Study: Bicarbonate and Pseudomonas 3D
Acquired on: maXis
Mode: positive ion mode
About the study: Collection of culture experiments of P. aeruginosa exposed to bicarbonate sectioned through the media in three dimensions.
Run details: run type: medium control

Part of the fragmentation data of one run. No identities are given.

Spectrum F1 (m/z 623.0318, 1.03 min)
peaks = [(152.056, 2806), (163.070, 2981), (223.038, 2923), (227.918, 1813), (321.204, 2573), (321.867, 3975), (324.171, 1871), (331.003, 2748), (347.203, 2279), (351.954, 2865), (353.001, 3508), (353.966, 2398), (370.960, 3275), (374.948, 2515), (393.962, 3156), (393.970, 2340), (412.187, 2748), (416.967, 3858), (433.978, 1813), (455.984, 2631), (459.869, 2631), (475.997, 3450), (478.979, 3156), (505.086, 2573), (540.020, 3508), (558.012, 2631), (597.271, 2163), (623.034, 10000)]

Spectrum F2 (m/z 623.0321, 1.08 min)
peaks = [(123.008, 2606), (226.902, 2425), (251.964, 3454), (275.161, 2848), (296.891, 2122), (326.947, 2364), (331.170, 4060), (331.955, 6363), (341.236, 3090), (357.189, 2728), (357.738, 2242), (365.783, 2848), (382.935, 3757), (393.988, 2545), (395.961, 3151), (413.998, 2545), (426.922, 4182), (435.242, 2667), (457.996, 4666), (493.000, 3818), (499.767, 2728), (516.741, 3938), (540.006, 5456), (541.003, 2667), (542.776, 2606), (582.172, 2909), (600.131, 2364), (623.025, 10000)]

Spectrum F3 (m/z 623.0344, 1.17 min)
peaks = [(143.979, 7684), (189.962, 8550), (208.953, 6667), (216.862, 6520), (225.963, 6959), (311.963, 8550), (312.138, 7684), (336.946, 9275), (343.233, 9275), (354.961, 8117), (392.808, 9275), (407.408, 8988), (415.966, 6520), (418.081, 9567), (432.518, 8550), (455.980, 8263), (459.951, 6520), (475.998, 7392), (477.031, 9421), (477.998, 10000), (485.000, 9135), (511.176, 8409), (514.106, 7538), (514.282, 9713), (540.007, 8117), (558.011, 7392), (602.027, 6959), (619.050, 7825)]

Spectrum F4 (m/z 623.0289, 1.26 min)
peaks = [(164.923, 4645), (212.917, 4110), (274.940, 4110), (281.122, 5359), (288.937, 5180), (327.955, 5000), (351.957, 4912), (352.946, 3573), (358.904, 4733), (359.258, 5986), (363.381, 8571), (376.845, 4110), (393.975, 4110), (395.033, 3484), (412.806, 6253), (413.982, 3484), (455.992, 5180), (468.801, 3751), (477.996, 4733), (479.004, 4465), (486.897, 4557), (540.000, 5447), (541.005, 4110), (555.207, 4110), (558.016, 4912), (559.017, 3661), (559.722, 3484), (623.029, 10000)]

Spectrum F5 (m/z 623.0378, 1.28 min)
peaks = [(182.975, 9433), (242.913, 6428), (268.984, 7289), (284.260, 6000), (291.935, 5717), (310.974, 7428), (311.184, 9144), (350.947, 8861), (357.231, 6289), (376.841, 5286), (393.965, 5286), (402.843, 6861), (413.966, 8144), (415.970, 10000), (433.974, 9000), (450.852, 5286), (457.988, 6861), (461.773, 7861), (475.994, 6572), (477.993, 9000), (488.034, 9144), (496.506, 7717), (527.766, 6572), (539.932, 8144), (540.018, 9000), (541.037, 7000), (542.027, 5861), (623.036, 8717)]

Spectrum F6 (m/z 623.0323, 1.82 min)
peaks = [(53.898, 10000), (185.950, 7102), (205.950, 7237), (233.063, 3684), (240.974, 6053), (289.935, 7628), (310.007, 3684), (325.002, 6314), (331.951, 6575), (341.232, 5131), (365.164, 6575), (373.979, 5000), (395.812, 3288), (408.813, 5788), (414.341, 5000), (415.989, 8420), (435.981, 6053), (441.965, 5261), (473.789, 5657), (476.001, 5527), (477.989, 9208), (491.906, 7894), (496.909, 3814), (506.146, 5918), (530.102, 3684), (540.009, 8812), (617.127, 5657), (623.035, 10000)]

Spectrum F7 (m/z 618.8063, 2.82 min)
peaks = [(101.071, 6191), (138.059, 6382), (152.053, 5811), (171.078, 5811), (186.080, 9902), (187.085, 5620), (187.115, 7236), (189.086, 4666), (204.089, 5332), (246.145, 6953), (267.272, 6094), (276.108, 5239), (292.908, 5049), (301.053, 4666), (319.123, 5239), (331.231, 5620), (416.375, 5142), (423.512, 7715), (429.967, 7427), (455.706, 5142), (456.210, 10000), (503.070, 7046), (536.179, 5049), (537.432, 6284), (554.140, 5811), (557.411, 4856), (566.817, 4761), (597.058, 4570)]

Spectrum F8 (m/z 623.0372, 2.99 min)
peaks = [(113.061, 5693), (125.991, 4513), (127.985, 3957), (163.047, 5278), (200.189, 5346), (246.913, 4094), (268.925, 3609), (269.937, 4026), (306.266, 3818), (326.075, 5205), (348.894, 3748), (356.052, 3957), (384.960, 4094), (388.980, 4094), (402.810, 5000), (408.708, 4026), (459.197, 4859), (472.816, 5346), (476.007, 5137), (477.843, 3818), (507.341, 4026), (510.219, 3541), (540.010, 10000), (540.473, 5624), (541.078, 4167), (558.016, 4581), (585.669, 3818), (623.034, 3957)]

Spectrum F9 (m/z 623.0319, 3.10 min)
peaks = [(106.997, 5592), (293.003, 4623), (299.046, 5592), (300.988, 6882), (314.207, 5807), (317.184, 4728), (325.956, 4728), (329.952, 5912), (356.153, 6557), (373.960, 9027), (379.021, 5483), (388.412, 5697), (388.914, 4623), (393.171, 6127), (414.026, 7202), (415.958, 4623), (451.105, 5697), (456.003, 5053), (477.989, 6237), (478.978, 4947), (526.142, 4838), (540.006, 6882), (558.013, 5592), (559.012, 4728), (581.276, 4947), (606.302, 6342), (613.804, 5483), (623.031, 10000)]

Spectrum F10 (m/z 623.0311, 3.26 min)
peaks = [(99.090, 2856), (168.068, 4285), (187.229, 3035), (204.973, 2976), (248.979, 3391), (327.088, 2976), (330.978, 3927), (331.962, 3272), (354.205, 3451), (373.188, 3750), (376.016, 3571), (393.975, 2916), (415.978, 5593), (428.793, 3272), (442.120, 3272), (442.873, 3867), (452.381, 2916), (469.033, 3095), (477.986, 7318), (479.247, 3571), (479.574, 3215), (481.208, 3451), (501.128, 3095), (504.944, 4641), (539.992, 3451), (540.020, 2796), (581.223, 2976), (623.034, 10000)]

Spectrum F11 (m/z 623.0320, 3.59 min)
peaks = [(218.144, 4789), (229.123, 5000), (231.132, 5414), (247.929, 5000), (258.161, 7396), (292.932, 5207), (341.233, 5000), (342.151, 4477), (351.044, 4582), (363.082, 4375), (378.177, 4789), (378.703, 7186), (403.174, 5519), (413.975, 5625), (415.991, 5000), (430.920, 4165), (454.790, 7502), (455.995, 6042), (457.981, 4789), (462.889, 5207), (473.348, 6249), (475.996, 6042), (477.996, 4375), (503.146, 4375), (540.009, 10000), (558.026, 4789), (620.307, 5726), (623.030, 5625)]

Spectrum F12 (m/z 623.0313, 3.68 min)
peaks = [(169.082, 5215), (212.016, 6702), (246.133, 5106), (324.827, 5639), (331.210, 5321), (333.271, 5321), (349.968, 6384), (362.184, 6490), (380.756, 5745), (393.956, 6172), (394.982, 4894), (400.874, 4682), (408.423, 6278), (439.679, 5321), (446.999, 5427), (450.873, 8616), (453.765, 5215), (455.931, 6066), (456.004, 4470), (457.979, 5427), (469.731, 5321), (487.973, 4788), (489.142, 5215), (540.013, 5745), (557.796, 4470), (559.633, 6384), (587.277, 5957), (623.029, 10000)]
